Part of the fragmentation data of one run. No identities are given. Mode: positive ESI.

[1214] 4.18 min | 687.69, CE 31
| m/z | rel. int. |
|---|---|
| 670.41 | 100 |
| 656.90 | 45 |
| 221.05 | 31 |
| 273.42 | 26 |
| 634.70 | 24 |
| 251.61 | 21 |
| 295.55 | 19 |
| 669.51 | 17 |
| 229.52 | 17 |
| 265.19 | 17 |
| 317.32 | 16 |
| 309.03 | 13 |
| 397.00 | 12 |
| 647.90 | 12 |

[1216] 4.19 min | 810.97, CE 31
| m/z | rel. int. |
|---|---|
| 745.71 | 100 |
| 795.18 | 15 |
| 495.05 | 14 |
| 797.23 | 9 |
| 681.05 | 9 |
| 745.02 | 9 |
| 779.10 | 9 |
| 594.41 | 8 |
| 643.50 | 7 |
| 799.58 | 5 |
| 721.64 | 4 |
| 739.95 | 4 |
| 675.35 | 4 |
| 634.67 | 3 |

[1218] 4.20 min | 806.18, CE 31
| m/z | rel. int. |
|---|---|
| 762.29 | 100 |
| 631.52 | 21 |
| 724.59 | 16 |
| 578.03 | 13 |
| 634.50 | 11 |
| 707.27 | 6 |
| 512.43 | 5 |
| 579.17 | 4 |
| 756.18 | 4 |
| 574.72 | 4 |
| 763.96 | 4 |
| 752.98 | 3 |
| 756.99 | 3 |
| 555.33 | 2 |

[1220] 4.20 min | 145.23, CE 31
| m/z | rel. int. |
|---|---|
| 85.08 | 100 |
| 127.10 | 48 |
| 86.07 | 7 |
| 103.21 | 5 |

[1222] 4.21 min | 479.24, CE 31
| m/z | rel. int. |
|---|---|
| 467.68 | 100 |
| 320.54 | 2 |
| 349.77 | 2 |
| 335.15 | 2 |

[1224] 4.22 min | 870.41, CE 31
| m/z | rel. int. |
|---|---|
| 766.82 | 100 |
| 836.88 | 56 |
| 842.33 | 53 |
| 767.52 | 36 |
| 791.65 | 32 |
| 740.33 | 31 |
| 582.41 | 29 |
| 632.18 | 29 |
| 853.76 | 25 |
| 851.69 | 23 |
| 840.39 | 18 |
| 857.13 | 18 |
| 537.99 | 18 |
| 814.55 | 17 |

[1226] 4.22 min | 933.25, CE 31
| m/z | rel. int. |
|---|---|
| 864.74 | 100 |
| 858.83 | 49 |
| 637.12 | 42 |
| 538.06 | 24 |
| 739.07 | 23 |
| 738.36 | 21 |
| 707.17 | 17 |
| 795.14 | 17 |
| 865.72 | 9 |
| 708.30 | 7 |
| 660.47 | 5 |
| 638.04 | 4 |
| 539.18 | 4 |
| 579.39 | 4 |

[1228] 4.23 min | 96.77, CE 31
| m/z | rel. int. |
|---|---|
| 69.15 | 100 |
| 55.06 | 67 |
| 79.07 | 41 |
| 67.14 | 11 |
| 97.11 | 8 |

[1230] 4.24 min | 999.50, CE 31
| m/z | rel. int. |
|---|---|
| 955.58 | 100 |
| 932.32 | 37 |
| 949.65 | 22 |
| 932.97 | 18 |
| 917.94 | 13 |
| 876.11 | 12 |
| 934.46 | 9 |
| 954.97 | 5 |
| 923.82 | 4 |
| 935.71 | 4 |
| 888.50 | 4 |
| 501.27 | 3 |
| 870.31 | 3 |
| 911.89 | 3 |

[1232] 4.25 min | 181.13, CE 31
| m/z | rel. int. |
|---|---|
| 134.12 | 100 |
| 133.11 | 57 |
| 148.96 | 25 |
| 135.12 | 22 |
| 163.04 | 6 |
| 132.24 | 4 |
| 162.00 | 4 |
| 138.23 | 2 |

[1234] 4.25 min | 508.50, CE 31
| m/z | rel. int. |
|---|---|
| 496.99 | 100 |
| 229.65 | 4 |
| 335.12 | 3 |
| 305.83 | 3 |
| 295.63 | 3 |
| 221.03 | 3 |
| 349.77 | 3 |
| 251.65 | 3 |
| 320.36 | 3 |
| 273.67 | 3 |
| 488.12 | 3 |
| 364.48 | 2 |
| 473.30 | 2 |
| 314.74 | 2 |

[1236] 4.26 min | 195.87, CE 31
| m/z | rel. int. |
|---|---|
| 163.99 | 100 |
| 163.28 | 18 |
| 178.08 | 11 |
| 177.09 | 9 |
| 154.12 | 8 |
| 137.08 | 4 |
| 179.11 | 4 |
| 135.16 | 4 |
| 151.04 | 4 |
| 139.12 | 3 |
| 149.08 | 3 |
| 89.09 | 3 |
| 133.11 | 3 |
| 138.21 | 3 |

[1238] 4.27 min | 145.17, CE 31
| m/z | rel. int. |
|---|---|
| 85.10 | 100 |
| 127.04 | 43 |
| 86.08 | 6 |
| 103.05 | 5 |
| 99.07 | 2 |

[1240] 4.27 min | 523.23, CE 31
| m/z | rel. int. |
|---|---|
| 511.72 | 100 |
| 502.84 | 4 |
| 305.84 | 4 |
| 251.60 | 4 |
| 335.18 | 3 |
| 273.54 | 3 |
| 320.65 | 3 |
| 488.08 | 3 |
| 295.59 | 3 |
| 221.12 | 3 |
| 291.16 | 3 |
| 229.72 | 2 |
| 364.49 | 2 |
| 300.13 | 2 |

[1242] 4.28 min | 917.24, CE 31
| m/z | rel. int. |
|---|---|
| 887.55 | 100 |
| 881.30 | 43 |
| 884.04 | 26 |
| 876.69 | 10 |
| 880.64 | 9 |
| 856.47 | 8 |
| 775.16 | 6 |
| 902.76 | 5 |
| 745.37 | 3 |
| 831.47 | 3 |
| 898.65 | 2 |
| 851.82 | 2 |
| 861.74 | 2 |

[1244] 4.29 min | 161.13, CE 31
| m/z | rel. int. |
|---|---|
| 87.15 | 100 |
| 129.04 | 2 |

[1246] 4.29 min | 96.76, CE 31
| m/z | rel. int. |
|---|---|
| 69.02 | 100 |
| 55.01 | 82 |
| 79.17 | 33 |
| 96.97 | 13 |
| 67.33 | 10 |

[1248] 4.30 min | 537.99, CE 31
| m/z | rel. int. |
|---|---|
| 526.39 | 100 |
| 251.55 | 5 |
| 349.74 | 5 |
| 496.88 | 5 |
| 320.56 | 5 |
| 517.30 | 5 |
| 305.84 | 5 |
| 229.54 | 4 |
| 273.46 | 4 |
| 295.50 | 4 |
| 335.20 | 4 |
| 329.55 | 4 |
| 364.53 | 4 |
| 300.27 | 3 |

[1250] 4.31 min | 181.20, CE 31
| m/z | rel. int. |
|---|---|
| 134.15 | 100 |
| 133.16 | 65 |
| 135.12 | 38 |
| 148.96 | 25 |
| 163.10 | 16 |
| 162.04 | 4 |
| 132.19 | 3 |
| 136.17 | 3 |
| 164.06 | 3 |
| 121.13 | 2 |
| 139.16 | 2 |
| 160.98 | 2 |
| 107.16 | 2 |
| 95.11 | 2 |

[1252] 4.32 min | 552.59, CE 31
| m/z | rel. int. |
|---|---|
| 541.05 | 100 |
| 532.12 | 7 |
| 305.92 | 7 |
| 291.28 | 6 |
| 229.56 | 6 |
| 335.21 | 6 |
| 273.50 | 6 |
| 221.26 | 6 |
| 295.73 | 6 |
| 349.82 | 6 |
| 320.45 | 5 |
| 511.53 | 5 |
| 251.60 | 5 |
| 364.53 | 5 |

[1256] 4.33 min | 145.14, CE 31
| m/z | rel. int. |
|---|---|
| 85.16 | 100 |
| 127.06 | 27 |
| 86.10 | 4 |
| 103.10 | 3 |

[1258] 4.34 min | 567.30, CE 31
| m/z | rel. int. |
|---|---|
| 555.76 | 100 |
| 546.84 | 10 |
| 305.81 | 8 |
| 251.55 | 8 |
| 349.83 | 7 |
| 320.48 | 7 |
| 273.63 | 7 |
| 532.12 | 7 |
| 221.06 | 7 |
| 291.14 | 6 |
| 526.40 | 6 |
| 334.98 | 5 |
| 229.64 | 5 |
| 295.62 | 5 |

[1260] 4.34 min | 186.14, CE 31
| m/z | rel. int. |
|---|---|
| 110.04 | 100 |
| 167.08 | 98 |
| 169.07 | 62 |
| 168.22 | 51 |
| 157.11 | 22 |
| 153.96 | 20 |
| 153.04 | 16 |
| 139.09 | 13 |
| 123.13 | 11 |
| 111.15 | 10 |
| 140.19 | 10 |
| 151.11 | 10 |
| 126.04 | 10 |
| 149.14 | 9 |

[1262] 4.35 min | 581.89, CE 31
| m/z | rel. int. |
|---|---|
| 570.38 | 100 |
| 546.70 | 11 |
| 320.52 | 11 |
| 273.53 | 9 |
| 251.67 | 9 |
| 221.11 | 9 |
| 335.22 | 8 |
| 561.46 | 8 |
| 364.42 | 7 |
| 305.83 | 7 |
| 295.51 | 7 |
| 291.27 | 7 |
| 349.79 | 7 |
| 229.72 | 7 |

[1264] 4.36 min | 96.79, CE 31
| m/z | rel. int. |
|---|---|
| 78.97 | 100 |
| 69.10 | 82 |
| 55.39 | 32 |
| 82.13 | 26 |

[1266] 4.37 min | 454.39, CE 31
| m/z | rel. int. |
|---|---|
| 408.30 | 100 |
| 410.33 | 86 |
| 364.36 | 46 |
| 363.31 | 31 |
| 409.29 | 26 |
| 411.38 | 19 |
| 319.31 | 18 |
| 444.61 | 16 |
| 352.20 | 12 |
| 365.39 | 10 |
| 320.34 | 4 |
| 392.43 | 4 |
| 337.31 | 4 |
| 308.28 | 4 |

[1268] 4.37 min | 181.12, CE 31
| m/z | rel. int. |
|---|---|
| 134.15 | 100 |
| 133.17 | 59 |
| 135.12 | 21 |
| 148.96 | 18 |
| 163.10 | 8 |
| 162.02 | 5 |
| 132.09 | 3 |
| 160.90 | 2 |
| 138.15 | 2 |

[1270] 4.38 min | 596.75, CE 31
| m/z | rel. int. |
|---|---|
| 585.13 | 100 |
| 576.21 | 16 |
| 335.11 | 15 |
| 251.66 | 13 |
| 221.10 | 12 |
| 349.83 | 12 |
| 229.69 | 12 |
| 555.47 | 11 |
| 295.55 | 11 |
| 320.52 | 11 |
| 364.48 | 11 |
| 243.15 | 9 |
| 561.42 | 8 |
| 273.81 | 8 |

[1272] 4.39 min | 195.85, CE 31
| m/z | rel. int. |
|---|---|
| 164.00 | 100 |
| 163.27 | 18 |
| 178.09 | 13 |
| 177.10 | 13 |
| 154.21 | 11 |
| 167.17 | 7 |
| 151.04 | 6 |
| 179.14 | 6 |
| 137.17 | 5 |
| 133.12 | 5 |
| 149.19 | 4 |
| 168.18 | 4 |
| 153.04 | 4 |
| 135.20 | 4 |

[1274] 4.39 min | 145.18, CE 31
| m/z | rel. int. |
|---|---|
| 85.11 | 100 |
| 127.03 | 42 |
| 86.09 | 6 |
| 103.07 | 5 |

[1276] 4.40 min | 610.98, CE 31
| m/z | rel. int. |
|---|---|
| 599.66 | 100 |
| 221.05 | 26 |
| 229.61 | 22 |
| 251.56 | 21 |
| 273.50 | 21 |
| 243.07 | 21 |
| 335.03 | 20 |
| 575.95 | 19 |
| 591.10 | 16 |
| 300.14 | 16 |
| 320.49 | 14 |
| 295.61 | 14 |
| 265.17 | 14 |
| 570.24 | 14 |

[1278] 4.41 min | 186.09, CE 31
| m/z | rel. int. |
|---|---|
| 167.08 | 100 |
| 110.09 | 93 |
| 168.09 | 36 |
| 169.03 | 33 |
| 157.10 | 22 |
| 158.13 | 18 |
| 139.18 | 14 |
| 111.13 | 13 |
| 153.08 | 13 |
| 153.99 | 12 |
| 126.20 | 11 |
| 140.12 | 10 |
| 149.12 | 9 |
| 125.15 | 9 |

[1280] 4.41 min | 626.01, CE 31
| m/z | rel. int. |
|---|---|
| 614.41 | 100 |
| 335.11 | 28 |
| 273.56 | 24 |
| 320.55 | 23 |
| 221.14 | 23 |
| 251.54 | 20 |
| 590.70 | 19 |
| 605.39 | 18 |
| 291.21 | 18 |
| 229.62 | 17 |
| 317.48 | 16 |
| 349.90 | 15 |
| 243.13 | 14 |
| 295.69 | 14 |

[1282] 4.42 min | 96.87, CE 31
| m/z | rel. int. |
|---|---|
| 69.15 | 100 |
| 55.20 | 70 |
| 79.16 | 19 |
| 97.23 | 7 |
| 67.72 | 3 |

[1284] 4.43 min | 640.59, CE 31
| m/z | rel. int. |
|---|---|
| 629.02 | 100 |
| 273.59 | 40 |
| 251.46 | 35 |
| 221.16 | 33 |
| 335.15 | 29 |
| 620.11 | 29 |
| 243.08 | 28 |
| 295.50 | 24 |
| 599.39 | 23 |
| 605.42 | 23 |
| 349.72 | 21 |
| 229.62 | 19 |
| 285.46 | 18 |
| 320.58 | 18 |

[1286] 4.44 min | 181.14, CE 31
| m/z | rel. int. |
|---|---|
| 134.12 | 100 |
| 133.15 | 63 |
| 135.10 | 24 |
| 148.98 | 20 |
| 163.12 | 7 |
| 132.15 | 4 |
| 161.99 | 4 |
| 161.00 | 2 |
| 138.23 | 2 |

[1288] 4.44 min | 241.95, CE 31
| m/z | rel. int. |
|---|---|
| 225.12 | 100 |

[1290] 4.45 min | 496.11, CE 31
| m/z | rel. int. |
|---|---|
| 483.08 | 100 |
| 328.61 | 39 |
| 329.53 | 31 |
| 300.17 | 31 |
| 361.51 | 27 |
| 314.68 | 27 |
| 350.59 | 27 |
| 372.69 | 26 |
| 339.69 | 26 |
| 285.61 | 26 |
| 221.11 | 26 |
| 243.00 | 23 |
| 344.19 | 23 |
| 251.54 | 22 |

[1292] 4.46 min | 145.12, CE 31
| m/z | rel. int. |
|---|---|
| 85.10 | 100 |
| 127.04 | 45 |
| 86.10 | 6 |
| 103.20 | 5 |

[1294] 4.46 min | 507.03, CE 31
| m/z | rel. int. |
|---|---|
| 494.06 | 100 |
| 339.60 | 64 |
| 300.29 | 52 |
| 317.72 | 52 |
| 329.34 | 49 |
| 361.52 | 43 |
| 350.69 | 41 |
| 343.97 | 38 |
| 285.60 | 37 |
| 221.15 | 37 |
| 270.74 | 36 |
| 349.92 | 35 |
| 372.73 | 35 |
| 314.88 | 34 |

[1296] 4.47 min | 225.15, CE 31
| m/z | rel. int. |
|---|---|
| 133.13 | 100 |
| 207.08 | 50 |
| 161.12 | 40 |
| 174.12 | 18 |
| 165.05 | 9 |
| 134.16 | 8 |
| 208.18 | 6 |
| 119.12 | 6 |
| 162.22 | 5 |
| 189.04 | 5 |
| 192.13 | 3 |
| 179.09 | 3 |
| 177.12 | 3 |
| 175.19 | 2 |

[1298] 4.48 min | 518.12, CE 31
| m/z | rel. int. |
|---|---|
| 300.34 | 100 |
| 285.48 | 91 |
| 505.28 | 84 |
| 361.81 | 82 |
| 350.44 | 81 |
| 339.75 | 75 |
| 317.55 | 74 |
| 221.17 | 70 |
| 498.41 | 66 |
| 328.62 | 65 |
| 329.46 | 63 |
| 372.78 | 59 |
| 335.11 | 59 |
| 383.56 | 57 |

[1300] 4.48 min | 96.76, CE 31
| m/z | rel. int. |
|---|---|
| 69.08 | 100 |
| 55.14 | 75 |
| 79.20 | 44 |
| 80.41 | 3 |

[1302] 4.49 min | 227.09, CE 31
| m/z | rel. int. |
|---|---|
| 134.16 | 100 |
| 209.12 | 85 |
| 133.17 | 84 |
| 208.09 | 74 |
| 162.17 | 56 |
| 161.13 | 31 |
| 175.12 | 29 |
| 174.11 | 14 |
| 166.09 | 10 |
| 190.08 | 8 |
| 167.07 | 7 |
| 119.14 | 6 |
| 180.12 | 6 |
| 163.18 | 6 |

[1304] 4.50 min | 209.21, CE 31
| m/z | rel. int. |
|---|---|
| 134.14 | 100 |
| 135.12 | 27 |
| 133.21 | 14 |

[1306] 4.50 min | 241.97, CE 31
| m/z | rel. int. |
|---|---|
| 225.11 | 100 |

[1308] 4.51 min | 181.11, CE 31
| m/z | rel. int. |
|---|---|
| 134.12 | 100 |
| 133.13 | 61 |
| 135.13 | 24 |
| 148.95 | 17 |
| 163.07 | 7 |
| 132.29 | 5 |
| 162.03 | 5 |
| 160.84 | 3 |
| 138.21 | 3 |

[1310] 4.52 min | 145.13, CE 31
| m/z | rel. int. |
|---|---|
| 85.10 | 100 |
| 127.10 | 42 |
| 86.08 | 6 |
| 103.11 | 5 |
| 126.48 | 3 |
| 99.12 | 2 |

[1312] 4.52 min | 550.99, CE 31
| m/z | rel. int. |
|---|---|
| 329.72 | 100 |
| 344.09 | 97 |
| 538.02 | 77 |
| 285.72 | 76 |
| 221.06 | 74 |
| 335.14 | 69 |
| 243.16 | 64 |
| 270.80 | 64 |
| 300.31 | 61 |
| 361.63 | 60 |
| 387.94 | 59 |
| 372.61 | 56 |
| 350.81 | 55 |
| 317.71 | 53 |

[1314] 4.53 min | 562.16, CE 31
| m/z | rel. int. |
|---|---|
| 300.22 | 100 |
| 285.35 | 96 |
| 339.80 | 89 |
| 344.00 | 84 |
| 271.00 | 80 |
| 328.70 | 77 |
| 314.77 | 74 |
| 295.60 | 72 |
| 251.56 | 71 |
| 549.12 | 71 |
| 221.12 | 69 |
| 305.81 | 65 |
| 273.51 | 65 |
| 320.55 | 65 |

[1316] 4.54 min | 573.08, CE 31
| m/z | rel. int. |
|---|---|
| 317.66 | 100 |
| 335.28 | 86 |
| 329.18 | 85 |
| 349.73 | 83 |
| 339.61 | 81 |
| 295.68 | 81 |
| 361.66 | 80 |
| 300.14 | 75 |
| 305.85 | 73 |
| 314.88 | 73 |
| 320.49 | 71 |
| 553.36 | 70 |
| 285.48 | 69 |
| 344.02 | 65 |

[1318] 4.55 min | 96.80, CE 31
| m/z | rel. int. |
|---|---|
| 55.17 | 100 |
| 69.16 | 84 |
| 79.13 | 38 |
| 68.11 | 16 |
| 54.54 | 10 |
| 56.34 | 5 |
| 96.41 | 3 |

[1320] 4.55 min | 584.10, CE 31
| m/z | rel. int. |
|---|---|
| 221.14 | 100 |
| 295.64 | 87 |
| 273.62 | 87 |
| 568.72 | 84 |
| 339.65 | 84 |
| 305.83 | 83 |
| 285.35 | 81 |
| 335.34 | 78 |
| 251.67 | 78 |
| 270.81 | 75 |
| 320.54 | 74 |
| 349.83 | 74 |
| 300.13 | 72 |
| 344.09 | 70 |

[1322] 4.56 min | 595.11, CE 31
| m/z | rel. int. |
|---|---|
| 339.61 | 100 |
| 221.09 | 95 |
| 335.11 | 91 |
| 300.15 | 88 |
| 344.03 | 84 |
| 575.62 | 81 |
| 372.50 | 80 |
| 320.62 | 76 |
| 273.43 | 73 |
| 291.19 | 70 |
| 361.57 | 70 |
| 251.59 | 69 |
| 354.89 | 66 |
| 579.61 | 62 |

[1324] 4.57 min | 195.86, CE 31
| m/z | rel. int. |
|---|---|
| 163.98 | 100 |
| 163.24 | 21 |
| 151.05 | 13 |
| 178.07 | 12 |
| 154.06 | 12 |
| 177.08 | 10 |
| 137.08 | 6 |
| 179.10 | 4 |
| 150.15 | 4 |
| 167.05 | 4 |
| 138.19 | 4 |
| 168.10 | 3 |
| 135.10 | 3 |
| 149.08 | 3 |

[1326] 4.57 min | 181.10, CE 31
| m/z | rel. int. |
|---|---|
| 134.13 | 100 |
| 133.17 | 58 |
| 149.06 | 24 |
| 135.10 | 20 |
| 163.04 | 7 |
| 132.34 | 5 |
| 162.03 | 3 |
| 161.11 | 2 |
| 138.23 | 2 |

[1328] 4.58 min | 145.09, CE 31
| m/z | rel. int. |
|---|---|
| 85.17 | 100 |
| 127.06 | 31 |
| 86.10 | 4 |
| 103.06 | 3 |

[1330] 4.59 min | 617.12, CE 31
| m/z | rel. int. |
|---|---|
| 285.63 | 100 |
| 305.86 | 91 |
| 590.87 | 89 |
| 335.17 | 88 |
| 295.58 | 82 |
| 251.46 | 79 |
| 344.10 | 79 |
| 339.58 | 78 |
| 221.10 | 76 |
| 229.64 | 71 |
| 317.55 | 71 |
| 320.57 | 70 |
| 349.85 | 70 |
| 328.65 | 70 |

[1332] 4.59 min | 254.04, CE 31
| m/z | rel. int. |
|---|---|
| 237.17 | 100 |

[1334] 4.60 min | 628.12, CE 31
| m/z | rel. int. |
|---|---|
| 221.18 | 100 |
| 317.79 | 77 |
| 295.74 | 71 |
| 320.62 | 70 |
| 300.34 | 64 |
| 344.04 | 60 |
| 265.04 | 60 |
| 285.58 | 58 |
| 273.71 | 56 |
| 608.35 | 54 |
| 243.03 | 51 |
| 305.86 | 50 |
| 329.40 | 49 |
| 387.80 | 49 |

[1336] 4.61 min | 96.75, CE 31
| m/z | rel. int. |
|---|---|
| 69.03 | 100 |
| 55.12 | 58 |
| 79.17 | 30 |

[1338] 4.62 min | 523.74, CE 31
| m/z | rel. int. |
|---|---|
| 372.36 | 100 |
| 328.61 | 94 |
| 317.62 | 90 |
| 354.88 | 86 |
| 339.84 | 83 |
| 350.74 | 72 |
| 380.90 | 67 |
| 398.71 | 66 |
| 361.56 | 65 |
| 363.36 | 65 |
| 300.43 | 65 |
| 306.80 | 65 |
| 383.56 | 62 |
| 394.62 | 62 |

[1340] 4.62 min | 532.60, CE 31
| m/z | rel. int. |
|---|---|
| 372.51 | 100 |
| 339.72 | 85 |
| 363.33 | 75 |
| 328.55 | 73 |
| 381.08 | 55 |
| 350.63 | 55 |
| 354.67 | 48 |
| 361.75 | 47 |
| 389.87 | 46 |
| 398.65 | 46 |
| 221.07 | 46 |
| 317.78 | 45 |
| 416.18 | 44 |
| 306.69 | 43 |

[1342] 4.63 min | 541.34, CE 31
| m/z | rel. int. |
|---|---|
| 372.39 | 100 |
| 339.72 | 70 |
| 328.60 | 69 |
| 383.79 | 59 |
| 363.46 | 57 |
| 398.75 | 57 |
| 394.64 | 52 |
| 407.35 | 50 |
| 317.79 | 49 |
| 354.64 | 46 |
| 389.65 | 45 |
| 350.54 | 44 |
| 221.06 | 41 |
| 381.13 | 38 |

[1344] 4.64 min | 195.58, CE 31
| m/z | rel. int. |
|---|---|
| 163.08 | 100 |
| 164.01 | 91 |
| 177.13 | 78 |
| 151.11 | 68 |
| 178.10 | 48 |
| 154.15 | 46 |
| 167.08 | 28 |
| 137.15 | 26 |
| 149.10 | 22 |
| 139.18 | 21 |
| 138.17 | 19 |
| 153.33 | 19 |
| 133.08 | 16 |
| 150.22 | 16 |

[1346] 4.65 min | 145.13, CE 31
| m/z | rel. int. |
|---|---|
| 85.16 | 100 |
| 127.03 | 28 |
| 86.08 | 4 |
| 103.07 | 3 |

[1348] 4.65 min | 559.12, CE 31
| m/z | rel. int. |
|---|---|
| 339.72 | 100 |
| 398.75 | 85 |
| 328.62 | 83 |
| 372.56 | 78 |
| 350.59 | 75 |
| 534.44 | 65 |
| 361.59 | 64 |
| 363.55 | 64 |
| 354.76 | 62 |
| 221.14 | 60 |
| 376.93 | 58 |
| 387.93 | 57 |
| 317.63 | 56 |
| 416.41 | 56 |

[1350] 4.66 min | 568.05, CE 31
| m/z | rel. int. |
|---|---|
| 398.69 | 100 |
| 354.90 | 93 |
| 328.69 | 85 |
| 317.77 | 74 |
| 372.08 | 72 |
| 389.83 | 70 |
| 295.68 | 70 |
| 339.62 | 69 |
| 387.88 | 64 |
| 381.00 | 64 |
| 350.67 | 57 |
| 221.19 | 57 |
| 416.42 | 56 |
| 343.88 | 53 |

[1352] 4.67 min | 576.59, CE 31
| m/z | rel. int. |
|---|---|
| 354.72 | 100 |
| 328.65 | 88 |
| 372.33 | 81 |
| 383.80 | 80 |
| 361.68 | 72 |
| 350.90 | 64 |
| 339.67 | 61 |
| 344.02 | 51 |
| 317.77 | 50 |
| 295.64 | 48 |
| 398.71 | 45 |
| 221.07 | 43 |
| 381.03 | 43 |
| 416.18 | 41 |

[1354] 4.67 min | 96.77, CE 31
| m/z | rel. int. |
|---|---|
| 69.18 | 100 |
| 55.08 | 76 |
| 79.31 | 21 |
| 56.01 | 4 |
| 67.29 | 3 |

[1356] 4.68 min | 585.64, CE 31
| m/z | rel. int. |
|---|---|
| 328.57 | 100 |
| 339.70 | 97 |
| 398.76 | 81 |
| 317.70 | 81 |
| 372.54 | 76 |
| 350.84 | 72 |
| 361.69 | 71 |
| 344.01 | 68 |
| 389.95 | 64 |
| 354.69 | 64 |
| 569.77 | 63 |
| 383.71 | 62 |
| 363.48 | 60 |
| 560.95 | 59 |

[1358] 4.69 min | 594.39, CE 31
| m/z | rel. int. |
|---|---|
| 339.63 | 100 |
| 372.43 | 88 |
| 354.95 | 76 |
| 328.71 | 75 |
| 317.67 | 66 |
| 221.12 | 63 |
| 383.61 | 60 |
| 361.99 | 54 |
| 350.27 | 53 |
| 300.15 | 52 |
| 344.04 | 49 |
| 398.78 | 48 |
| 243.08 | 47 |
| 363.58 | 46 |

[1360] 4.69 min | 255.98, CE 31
| m/z | rel. int. |
|---|---|
| 239.14 | 100 |

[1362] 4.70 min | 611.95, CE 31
| m/z | rel. int. |
|---|---|
| 355.23 | 100 |
| 372.54 | 85 |
| 317.84 | 80 |
| 398.73 | 75 |
| 328.58 | 72 |
| 335.08 | 69 |
| 361.56 | 68 |
| 221.10 | 66 |
| 306.85 | 64 |
| 344.12 | 62 |
| 339.74 | 62 |
| 329.51 | 57 |
| 587.44 | 55 |
| 596.00 | 54 |

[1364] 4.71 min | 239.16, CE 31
| m/z | rel. int. |
|---|---|
| 147.12 | 100 |
| 175.16 | 95 |
| 133.12 | 23 |
| 221.11 | 21 |
| 176.12 | 19 |
| 148.15 | 17 |
| 188.15 | 5 |
| 222.12 | 5 |
| 134.15 | 4 |
| 179.08 | 2 |
| 163.15 | 2 |
| 206.08 | 2 |

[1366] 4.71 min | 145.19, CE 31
| m/z | rel. int. |
|---|---|
| 85.10 | 100 |
| 127.06 | 46 |
| 86.15 | 7 |
| 103.12 | 5 |
| 99.07 | 2 |

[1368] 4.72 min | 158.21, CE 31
| m/z | rel. int. |
|---|---|
| 102.12 | 100 |
| 116.11 | 5 |
| 103.11 | 5 |
| 57.09 | 3 |
| 158.24 | 3 |

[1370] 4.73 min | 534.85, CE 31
| m/z | rel. int. |
|---|---|
| 425.11 | 100 |
| 415.88 | 92 |
| 372.46 | 88 |
| 516.60 | 85 |
| 423.21 | 84 |
| 363.19 | 82 |
| 401.29 | 74 |
| 354.64 | 74 |
| 328.31 | 72 |
| 346.19 | 63 |
| 407.35 | 63 |
| 430.78 | 61 |
| 300.39 | 61 |
| 521.95 | 60 |

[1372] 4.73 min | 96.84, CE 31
| m/z | rel. int. |
|---|---|
| 69.02 | 100 |
| 79.10 | 52 |
| 55.12 | 46 |
| 57.02 | 3 |
| 78.01 | 3 |
| 69.69 | 3 |

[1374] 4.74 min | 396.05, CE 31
| m/z | rel. int. |
|---|---|
| 153.12 | 100 |
| 350.16 | 76 |
| 377.18 | 67 |
| 351.07 | 43 |
| 265.02 | 36 |
| 378.21 | 32 |
| 363.09 | 30 |
| 364.12 | 28 |
| 365.05 | 26 |
| 367.12 | 26 |
| 212.07 | 25 |
| 379.05 | 22 |
| 349.04 | 22 |
| 353.04 | 18 |

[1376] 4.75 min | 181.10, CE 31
| m/z | rel. int. |
|---|---|
| 134.12 | 100 |
| 133.11 | 59 |
| 135.12 | 20 |
| 148.97 | 18 |
| 163.08 | 6 |
| 162.07 | 5 |
| 132.21 | 4 |
| 160.96 | 3 |

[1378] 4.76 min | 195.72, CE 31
| m/z | rel. int. |
|---|---|
| 177.07 | 100 |
| 163.06 | 98 |
| 139.07 | 90 |
| 178.09 | 83 |
| 151.06 | 81 |
| 154.15 | 58 |
| 163.99 | 51 |
| 149.08 | 35 |
| 137.09 | 33 |
| 167.06 | 23 |
| 135.20 | 23 |
| 138.29 | 22 |
| 89.08 | 20 |
| 133.13 | 20 |

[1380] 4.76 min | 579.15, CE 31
| m/z | rel. int. |
|---|---|
| 389.94 | 100 |
| 354.63 | 99 |
| 372.26 | 98 |
| 328.73 | 81 |
| 221.16 | 74 |
| 415.79 | 61 |
| 380.99 | 57 |
| 363.28 | 51 |
| 407.63 | 46 |
| 565.79 | 44 |
| 437.79 | 43 |
| 393.73 | 41 |
| 394.82 | 41 |
| 349.61 | 40 |

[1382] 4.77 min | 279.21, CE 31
| m/z | rel. int. |
|---|---|
| 201.06 | 100 |
| 202.09 | 11 |
| 279.14 | 8 |
| 219.06 | 4 |
| 221.21 | 3 |
| 205.00 | 3 |

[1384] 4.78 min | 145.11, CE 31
| m/z | rel. int. |
|---|---|
| 85.10 | 100 |
| 127.07 | 45 |
| 86.09 | 6 |
| 103.07 | 5 |

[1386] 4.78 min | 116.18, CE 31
| m/z | rel. int. |
|---|---|
| 70.10 | 100 |
| 84.07 | 15 |

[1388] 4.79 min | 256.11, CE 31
| m/z | rel. int. |
|---|---|
| 239.13 | 100 |

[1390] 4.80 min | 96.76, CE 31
| m/z | rel. int. |
|---|---|
| 55.18 | 100 |
| 69.11 | 67 |
| 68.15 | 18 |
| 88.16 | 16 |
| 79.16 | 15 |
| 82.18 | 9 |
| 56.04 | 9 |
| 67.30 | 4 |

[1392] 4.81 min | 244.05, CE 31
| m/z | rel. int. |
|---|---|
| 226.19 | 100 |
| 225.29 | 8 |
| 227.09 | 6 |
| 198.04 | 5 |
| 199.11 | 3 |
| 211.09 | 3 |

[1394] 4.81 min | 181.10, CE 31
| m/z | rel. int. |
|---|---|
| 134.14 | 100 |
| 133.15 | 60 |
| 135.08 | 22 |
| 148.98 | 22 |
| 163.10 | 8 |
| 162.03 | 4 |
| 132.17 | 4 |
| 160.96 | 2 |

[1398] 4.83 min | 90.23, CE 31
| m/z | rel. int. |
|---|---|
| 72.03 | 100 |
| 62.22 | 10 |
| 73.12 | 9 |
| 61.60 | 8 |
| 59.05 | 3 |

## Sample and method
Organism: Rattus norvegicus
Mass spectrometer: Thermo Q Exactive Orbitrap
Study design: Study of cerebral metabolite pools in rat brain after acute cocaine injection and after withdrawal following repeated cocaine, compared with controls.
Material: brain tissue
Method: positive mode, reversed phase C18-PFP
Sample: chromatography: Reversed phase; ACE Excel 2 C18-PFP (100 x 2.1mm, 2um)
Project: Cocaine administration and withdrawal
